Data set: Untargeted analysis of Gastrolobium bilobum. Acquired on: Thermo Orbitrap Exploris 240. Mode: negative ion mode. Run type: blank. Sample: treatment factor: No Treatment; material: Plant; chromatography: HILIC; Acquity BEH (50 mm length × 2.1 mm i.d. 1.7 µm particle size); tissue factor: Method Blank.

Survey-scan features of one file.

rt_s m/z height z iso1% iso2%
11 417.225 5.9e4 - - -
11 426.286 5.8e4 - - -
11 257.913 5.6e4 - - -
11 325.129 5.1e4 - - -
11 271.228 5.0e4 - - -
11 390.242 5.0e4 - - -
11 267.953 4.6e4 - - -
11 226.181 4.6e4 - - -
11 283.192 4.3e4 - - -
11 309.171 2.0e5 - - -
11 492.293 1.4e5 - - -
11 443.276 1.2e5 - - -
11 405.205 9.8e4 - - -
11 422.305 9.4e4 - - -
11 391.201 8.2e4 - - -
11 475.303 7.7e4 - - -
11 285.117 7.5e4 - - -
11 121.030 6.3e4 - - -
11 605.357 5.9e4 - - -
11 355.224 5.3e4 - - -
11 184.984 5.2e4 - - -
11 335.155 4.3e4 - - -
11 192.841 3.6e4 - - -
12 310.154 1.9e5 - - -
12 406.309 1.3e5 - - -
12 479.298 1.0e5 - - -
12 203.104 7.8e4 - - -
12 641.511 6.9e4 - - -
12 312.151 6.7e4 - - -
12 207.837 5.6e4 - - -
12 464.262 5.2e4 - - -
12 253.145 5.1e4 - - -
12 191.932 4.9e4 - - -
12 436.284 1.6e5 1 35 38
12 356.172 1.4e5 - - -
12 209.070 5.9e4 - - -
12 254.176 5.1e4 - - -
12 245.067 4.7e4 - - -
12 361.198 4.0e4 - - -
12 658.503 3.9e4 - - -
12 256.083 3.7e4 - - -
12 269.139 1.8e5 1 24 -
12 532.360 1.7e5 - - -
12 515.370 1.1e5 - - -
12 287.086 9.7e4 - - -
12 407.169 8.8e4 - - -
12 255.160 6.1e4 - - -
12 316.188 5.3e4 - - -
12 335.183 4.9e4 - - -
12 394.196 3.0e4 - - -
12 466.172 2.0e5 1 29 -
12 483.162 1.7e5 - - -
12 407.253 1.4e5 1 43 -
12 439.191 1.4e5 - - -
12 169.834 1.2e5 - - -
12 302.197 1.1e5 - - -
12 345.203 8.1e4 - - -
12 485.196 6.9e4 - - -
12 80.002 4.0e4 - - -
12 214.182 3.8e4 - - -
12 303.156 1.6e5 - - -
12 473.074 1.3e5 - - -
12 319.187 1.2e5 - - -
12 321.211 8.6e4 - - -
12 458.240 6.8e4 - - -
12 406.181 5.0e4 - - -
12 316.177 4.4e4 - - -
12 477.069 3.6e4 - - -
12 240.161 3.5e4 - - -
12 475.071 2.1e5 - - -
12 227.129 1.8e5 - - -
12 307.195 1.6e5 - - -
12 320.146 1.2e5 - - -
12 351.221 1.2e5 - - -
12 333.167 9.8e4 - - -
12 477.282 9.6e4 - - -
12 135.971 7.8e4 - - -
12 439.153 5.7e4 - - -
12 498.305 3.4e4 - - -
12 514.300 2.9e4 - - -
12 435.271 1.1e5 - - -
12 458.272 7.6e4 - - -
12 199.061 7.6e4 - - -
12 195.066 6.0e4 - - -
12 288.182 5.5e4 - - -
12 605.211 5.5e4 - - -
12 336.116 4.1e4 - - -
12 543.242 3.2e4 - - -
12 387.214 2.9e4 - - -
12 331.188 2.9e4 - - -
13 51.031 2.0e5 - - -
13 420.235 1.7e5 1 20 -
13 330.092 1.5e5 - - -
13 207.078 1.4e5 - - -
13 337.205 1.3e5 - - -
13 573.273 1.2e5 - - -
13 239.056 1.1e5 - - -
13 527.267 1.1e5 - - -
13 279.164 1.1e5 - - -
13 393.197 8.6e4 - - -
13 270.073 8.0e4 - - -
13 319.151 6.8e4 - - -
13 321.167 6.0e4 - - -
13 87.020 4.9e4 - - -
13 51.143 4.2e4 - - -
13 311.150 4.2e4 - - -
13 332.022 1.6e5 - - -
13 621.347 7.0e4 - - -
13 323.190 6.2e4 - - -
13 312.124 6.0e4 - - -
13 162.978 4.2e4 - - -
13 397.206 3.8e4 - - -
13 134.895 1.4e5 - - -
13 57.976 9.8e4 - - -
13 383.019 5.4e4 - - -
13 325.129 4.7e4 - - -
13 510.114 3.1e4 - - -
13 251.132 1.9e5 - - -
13 449.323 1.9e5 1 24 -
13 381.232 1.1e5 - - -
13 395.245 8.9e4 - - -
13 295.158 8.7e4 - - -
13 213.113 7.4e4 - - -
13 401.230 5.5e4 - - -
13 488.244 5.0e4 - - -
13 481.314 4.2e4 - - -
13 384.161 3.9e4 - - -
13 436.231 3.6e4 - - -
13 512.111 3.2e4 - - -
13 145.942 2.7e4 - - -
13 455.259 2.0e5 1 28 -
13 409.253 1.4e5 - - -
13 465.319 6.6e4 - - -
13 445.230 5.3e4 - - -
13 182.010 4.6e4 - - -
13 180.973 4.4e4 - - -
13 403.246 3.6e4 - - -
13 223.098 3.6e4 - - -
13 271.191 2.7e4 - - -
13 359.118 5.0e4 - - -
13 211.098 4.0e4 - - -
13 147.947 3.1e4 - - -
13 147.927 3.1e4 - - -
13 308.121 1.4e5 - - -
13 353.200 9.8e4 - - -
13 215.165 9.8e4 - - -
13 267.160 7.5e4 - - -
13 270.207 7.3e4 - - -
13 245.126 4.9e4 - - -
13 315.833 4.3e4 - - -
13 374.150 4.2e4 - - -
13 236.093 2.7e4 - - -
14 115.015 1.9e5 - - -
14 199.098 8.2e4 - - -
14 198.089 7.4e4 - - -
14 187.134 5.5e4 - - -
14 215.877 4.5e4 - - -
14 224.827 4.2e4 - - -
14 79.018 3.9e4 - - -
14 439.274 3.9e4 - - -
14 297.098 3.3e4 - - -
14 241.108 1.2e5 - - -
14 474.234 8.4e4 - - -
14 417.196 5.7e4 - - -
14 341.178 5.0e4 - - -
14 372.167 4.7e4 - - -
14 326.903 4.4e4 - - -
14 457.244 4.1e4 - - -
14 317.831 3.6e4 - - -
14 154.015 3.1e4 - - -
14 85.946 2.9e4 - - -
14 565.284 2.8e4 - - -
14 256.192 9.5e4 - - -
14 197.082 4.9e4 - - -
14 362.172 4.8e4 - - -
14 257.176 4.3e4 - - -
14 396.209 3.8e4 - - -
14 236.953 3.3e4 - - -
14 287.150 3.0e4 - - -
14 209.068 2.7e4 - - -
14 201.906 2.6e4 - - -
14 297.134 2.2e5 - - -
14 243.160 1.3e5 - - -
14 243.087 1.1e5 - - -
14 282.171 7.2e4 - - -
14 389.229 5.7e4 - - -
14 229.901 5.2e4 - - -
14 355.158 4.8e4 - - -
14 250.145 4.6e4 - - -
14 163.897 4.3e4 - - -
14 495.292 3.4e4 - - -
14 190.888 3.0e4 - - -
14 322.187 2.0e5 - - -
14 253.145 1.8e5 - - -
14 312.158 1.5e5 - - -
14 390.175 1.1e5 - - -
14 209.155 5.6e4 - - -
14 341.201 5.3e4 - - -
14 404.197 5.3e4 - - -
14 136.892 5.0e4 - - -
